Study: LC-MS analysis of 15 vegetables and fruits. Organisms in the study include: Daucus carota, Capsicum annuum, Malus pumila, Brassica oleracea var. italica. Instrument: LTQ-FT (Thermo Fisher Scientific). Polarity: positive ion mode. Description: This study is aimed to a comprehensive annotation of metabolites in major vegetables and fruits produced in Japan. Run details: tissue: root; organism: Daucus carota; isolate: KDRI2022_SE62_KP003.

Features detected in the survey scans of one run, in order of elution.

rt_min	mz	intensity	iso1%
8.46	195.087	3.8e3	-
8.58	847.068	3.5e3	-
8.58	670.712	3.2e3	-
8.58	232.979	2.8e3	-
8.62	747.087	7.5e3	-
8.62	751.766	4.6e3	-
8.67	839.159	3.0e3	-
8.73	391.344	2.8e3	-
8.79	1105.154	4.0e3	-
8.79	297.082	2.5e3	-
8.86	336.311	2.0e3	-
8.91	562.069	2.8e3	-
8.98	436.341	1.9e4	-
8.98	332.279	4.7e3	-
9.58	174.024	5.0e4	-
9.65	146.029	5.9e4	-
9.74	162.007	4.8e4	-
9.74	190.002	4.8e4	-
10.07	747.082	1.2e4	-
10.11	249.206	1.8e4	-
10.11	391.283	1.1e4	-
10.16	436.341	1.6e4	-
10.16	304.247	5.2e3	-
10.21	828.295	3.5e4	34
10.21	199.987	6.9e3	-
10.21	207.159	4.1e3	-
10.25	324.206	3.4e4	22
10.25	172.169	6.6e3	-
10.34	287.222	1.0e4	-
10.34	666.243	9.3e3	-
10.34	182.985	7.6e3	-
10.34	285.221	6.7e3	-
10.34	1124.094	6.2e3	-
10.38	147.112	1.8e4	-
10.38	309.165	9.4e3	-
10.38	227.982	6.3e3	-
10.38	319.284	3.9e3	-
10.51	271.188	1.5e4	-
10.66	326.886	4.4e4	-
10.82	429.241	3.6e4	-
11.12	344.858	4.3e4	-
11.12	168.930	3.5e4	-
11.18	846.076	4.5e4	-
11.18	966.128	3.6e4	-
11.25	846.065	6.1e4	79
11.25	381.122	4.9e4	-
11.25	920.992	4.5e4	-
11.40	287.162	4.2e4	-
11.68	285.013	2.0e4	-
11.72	320.966	3.2e4	-
11.72	380.094	2.3e4	-
11.75	578.124	6.4e4	-
11.75	222.029	3.4e4	-
11.80	705.183	6.3e4	-
11.80	569.158	4.2e4	-
11.80	737.174	3.9e4	-
11.84	967.422	6.3e4	-
11.84	516.919	3.9e4	-
11.89	530.989	5.9e4	-
12.08	388.092	5.0e4	-
12.08	414.044	3.6e4	-
12.17	745.539	4.5e4	-
12.21	309.129	5.9e4	-
12.36	300.128	5.4e4	-
12.45	921.004	6.0e4	-
12.45	381.112	5.6e4	-
12.49	409.343	6.2e4	-
12.49	284.079	5.7e4	-
12.49	842.297	5.2e4	-
12.55	839.163	5.9e4	-
12.55	391.144	5.3e4	-
12.55	1122.364	4.9e4	-
12.60	295.102	6.5e4	-
12.85	279.048	5.0e4	-
12.93	1189.420	5.5e4	-
12.99	751.771	4.5e4	-
12.99	365.065	3.0e4	-
13.03	366.138	1.8e4	-
13.07	259.081	5.9e4	-
13.07	670.707	5.0e4	-
13.07	381.044	2.6e4	-
13.12	613.198	5.9e4	-
13.12	1120.608	5.1e4	-
13.38	1066.303	4.4e4	-
13.43	1227.349	5.4e4	-
13.43	622.166	5.3e4	-
13.43	550.233	5.3e4	-
13.43	1028.382	4.2e4	-
13.43	945.270	3.9e4	-
13.48	900.205	6.0e4	-
13.48	594.223	4.1e4	-
13.55	231.026	5.8e4	-
13.55	355.123	4.1e4	-
13.62	588.099	4.1e4	-
13.62	198.097	2.0e4	-
13.67	624.196	5.9e4	-
13.67	219.026	2.5e4	-
13.71	541.140	5.5e4	-
13.71	277.102	4.7e4	-
13.75	991.335	6.0e4	-
13.75	242.086	3.0e4	-
13.80	441.103	1.9e4	-
13.85	492.190	4.5e4	-
13.85	513.122	4.3e4	-
14.03	562.072	6.0e4	-
14.16	321.961	2.8e4	-
14.22	247.021	6.2e4	-
14.27	530.054	3.5e4	-
14.27	343.123	1.9e4	-
14.33	725.193	2.7e4	-
14.43	927.219	5.4e4	30
14.48	569.131	4.6e4	-
14.48	352.070	1.8e4	-
14.52	613.986	4.3e4	-
14.52	843.088	3.9e4	-
14.52	266.087	3.4e4	-
14.52	775.135	3.4e4	-
14.52	205.034	3.2e4	-
14.52	227.016	2.9e4	-
14.52	395.065	2.3e4	-
14.52	169.013	1.8e4	-
14.52	325.209	1.1e4	-
14.55	223.044	5.9e4	-
14.55	294.081	4.1e4	-
14.55	431.042	4.0e4	-
14.55	805.093	3.8e4	-
14.55	962.247	2.7e4	-
14.55	943.180	2.6e4	-
14.55	228.050	2.3e4	-
14.55	600.061	2.3e4	-
14.59	839.166	2.4e4	-
14.59	591.117	2.0e4	-
14.68	747.086	3.6e4	-
14.68	906.297	1.5e4	-
14.72	344.090	4.4e4	-
14.79	725.197	2.6e4	-
14.79	322.970	1.3e4	-
14.79	359.056	6.6e3	-
14.83	150.058	6.6e4	-
14.83	1120.620	2.0e4	-
14.83	521.109	1.2e4	-
14.87	530.056	2.9e4	-
14.87	355.153	2.8e4	-
14.87	964.824	2.7e4	-
14.87	1044.376	2.6e4	-
14.87	369.011	2.5e4	-
14.87	654.230	2.0e4	-
14.87	293.008	1.7e4	-
14.87	368.004	1.7e4	-
14.91	703.267	5.3e4	28
14.91	707.219	4.4e4	35
14.91	783.215	2.9e4	-
14.91	219.026	2.2e4	-
14.91	241.155	1.5e4	-
14.91	670.708	1.5e4	-
14.91	837.117	1.1e4	-
14.91	473.074	1.1e4	-
14.91	423.088	9.8e3	-
14.91	279.047	9.2e3	-
14.98	289.090	1.8e4	-
14.98	249.037	1.6e4	-
14.98	541.140	1.6e4	-
15.11	693.128	3.1e4	-
15.11	379.966	2.3e4	-
15.16	426.008	1.6e4	-
15.16	397.056	1.6e4	-
15.16	228.107	1.4e4	-
15.16	527.154	1.0e4	-
15.20	362.154	4.1e4	-
15.20	931.183	3.7e4	-
15.20	351.013	2.6e4	-
15.25	523.208	2.2e4	-
15.25	674.482	2.2e4	-
15.25	765.130	1.5e4	-
15.25	333.297	7.6e3	-
15.31	552.176	3.2e4	-
15.31	427.015	2.8e4	-
15.31	579.114	1.9e4	-
15.31	380.973	1.1e4	-
15.31	366.108	8.7e3	-
15.39	619.043	5.5e4	27
15.39	573.105	5.2e4	-
15.39	612.645	3.3e4	-
15.39	308.020	1.5e4	-
15.39	780.086	1.1e4	74
15.46	479.078	1.9e4	-
15.46	282.081	1.7e4	-
15.54	631.005	5.6e4	-
15.54	402.087	3.4e4	-
15.54	843.099	3.3e4	-
15.54	215.016	3.2e4	-
15.54	404.034	1.9e4	-
15.54	615.032	1.9e4	-
15.54	967.422	1.8e4	-
15.54	385.061	1.5e4	-
15.54	287.221	1.3e4	-
15.60	407.045	3.6e4	-
15.60	621.050	2.0e4	-
15.60	429.023	1.7e4	-
15.66	238.092	5.4e4	-
